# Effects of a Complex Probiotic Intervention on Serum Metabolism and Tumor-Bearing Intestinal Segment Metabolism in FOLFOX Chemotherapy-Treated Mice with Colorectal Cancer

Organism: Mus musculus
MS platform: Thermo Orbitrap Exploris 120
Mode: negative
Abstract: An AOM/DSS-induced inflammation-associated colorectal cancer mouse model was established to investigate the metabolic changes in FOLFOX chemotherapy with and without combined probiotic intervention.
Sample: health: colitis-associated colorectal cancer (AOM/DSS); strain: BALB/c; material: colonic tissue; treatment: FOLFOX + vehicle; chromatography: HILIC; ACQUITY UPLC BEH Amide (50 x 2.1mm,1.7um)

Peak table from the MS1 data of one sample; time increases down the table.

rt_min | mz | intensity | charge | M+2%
1.27 | 318.719 | 9.5e4 | - | -
1.27 | 149.903 | 9.4e4 | - | -
1.27 | 127.026 | 9.4e4 | - | -
1.27 | 427.185 | 9.3e4 | - | -
1.27 | 477.280 | 9.1e4 | - | -
1.27 | 234.955 | 9.0e4 | - | -
1.27 | 763.510 | 7.7e4 | - | -
1.27 | 216.017 | 6.6e4 | - | -
1.28 | 135.894 | 6.0e5 | - | -
1.28 | 144.030 | 4.5e5 | - | -
1.28 | 171.888 | 3.9e5 | - | -
1.28 | 173.885 | 2.6e5 | - | -
1.28 | 193.879 | 1.9e5 | - | -
1.28 | 179.902 | 1.9e5 | - | -
1.28 | 218.081 | 1.8e5 | - | -
1.28 | 329.917 | 1.8e5 | - | -
1.28 | 194.056 | 1.7e5 | - | -
1.28 | 315.940 | 1.6e5 | - | -
1.28 | 195.876 | 1.6e5 | - | -
1.28 | 750.542 | 1.2e5 | - | -
1.28 | 159.102 | 1.1e5 | - | -
1.28 | 211.850 | 1.0e5 | - | -
1.28 | 474.261 | 9.5e4 | - | -
1.28 | 871.579 | 8.3e4 | - | -
1.28 | 367.097 | 7.9e4 | - | -
1.30 | 154.036 | 7.3e5 | - | -
1.30 | 137.917 | 4.8e5 | - | -
1.30 | 155.020 | 4.8e5 | - | -
1.30 | 156.004 | 4.2e5 | - | -
1.30 | 177.905 | 3.0e5 | - | -
1.30 | 311.167 | 2.5e5 | - | -
1.30 | 161.913 | 1.9e5 | - | -
1.30 | 268.030 | 1.7e5 | - | -
1.30 | 556.302 | 1.7e5 | - | -
1.30 | 722.511 | 1.7e5 | 1 | -
1.30 | 226.815 | 1.6e5 | - | -
1.30 | 326.109 | 1.5e5 | - | -
1.30 | 300.748 | 1.4e5 | - | -
1.30 | 251.015 | 1.4e5 | - | -
1.30 | 190.050 | 1.3e5 | - | -
1.30 | 85.004 | 1.3e5 | - | -
1.30 | 207.953 | 1.3e5 | - | -
1.30 | 843.548 | 1.1e5 | - | -
1.30 | 343.740 | 1.1e5 | - | -
1.30 | 224.818 | 1.0e5 | - | -
1.30 | 284.774 | 1.0e5 | - | -
1.30 | 847.579 | 1.0e5 | - | -
1.30 | 392.032 | 9.2e4 | - | -
1.30 | 212.998 | 8.1e4 | - | -
1.30 | 170.910 | 7.7e4 | - | -
1.30 | 124.007 | 6.8e4 | - | -
1.30 | 341.743 | 6.5e4 | - | -
1.31 | 327.767 | 1.8e5 | - | -
1.31 | 82.954 | 1.6e5 | - | -
1.31 | 231.077 | 1.3e5 | - | -
1.31 | 137.010 | 1.2e5 | - | -
1.31 | 301.077 | 1.2e5 | - | -
1.31 | 195.007 | 1.1e5 | - | -
1.31 | 189.030 | 9.1e4 | - | -
1.31 | 309.796 | 8.6e4 | - | -
1.31 | 329.764 | 8.5e4 | - | -
1.31 | 368.762 | 8.1e4 | - | -
1.32 | 129.055 | 6.9e5 | - | -
1.32 | 819.549 | 1.6e5 | - | -
1.32 | 220.898 | 1.2e5 | - | -
1.32 | 311.793 | 1.1e5 | - | -
1.32 | 200.904 | 9.7e4 | - | -
1.32 | 325.769 | 9.5e4 | - | -
1.32 | 269.808 | 8.3e4 | - | -
1.33 | 79.957 | 5.3e5 | - | -
1.33 | 588.216 | 3.9e5 | 1 | 44
1.33 | 198.907 | 2.9e5 | - | -
1.33 | 578.244 | 2.2e5 | - | -
1.33 | 303.082 | 1.2e5 | - | -
1.33 | 265.103 | 1.1e5 | - | -
1.33 | 155.865 | 1.0e5 | - | -
1.33 | 370.759 | 1.0e5 | - | -
1.33 | 168.913 | 1.0e5 | - | -
1.33 | 205.035 | 1.0e5 | - | -
1.33 | 154.933 | 9.7e4 | - | -
1.33 | 152.936 | 9.5e4 | - | -
1.33 | 128.010 | 9.5e4 | - | -
1.33 | 167.009 | 6.9e4 | - | -
1.33 | 236.871 | 6.7e4 | - | -
1.34 | 112.985 | 8.4e5 | - | -
1.34 | 416.227 | 7.1e5 | 1 | 41
1.34 | 572.242 | 5.4e5 | 1 | 38
1.34 | 552.271 | 4.6e5 | 1 | -
1.34 | 599.260 | 3.8e5 | 1 | -
1.34 | 115.003 | 3.6e5 | - | -
1.34 | 112.988 | 3.4e5 | - | -
1.34 | 615.235 | 3.3e5 | - | -
1.34 | 311.222 | 2.9e5 | - | -
1.34 | 217.033 | 1.7e5 | - | -
1.34 | 427.165 | 1.5e5 | - | -
1.34 | 199.058 | 1.4e5 | - | -
1.34 | 131.034 | 1.2e5 | - | -
1.34 | 201.905 | 1.2e5 | - | -
1.34 | 517.283 | 1.1e5 | - | -
1.34 | 275.044 | 1.1e5 | - | -
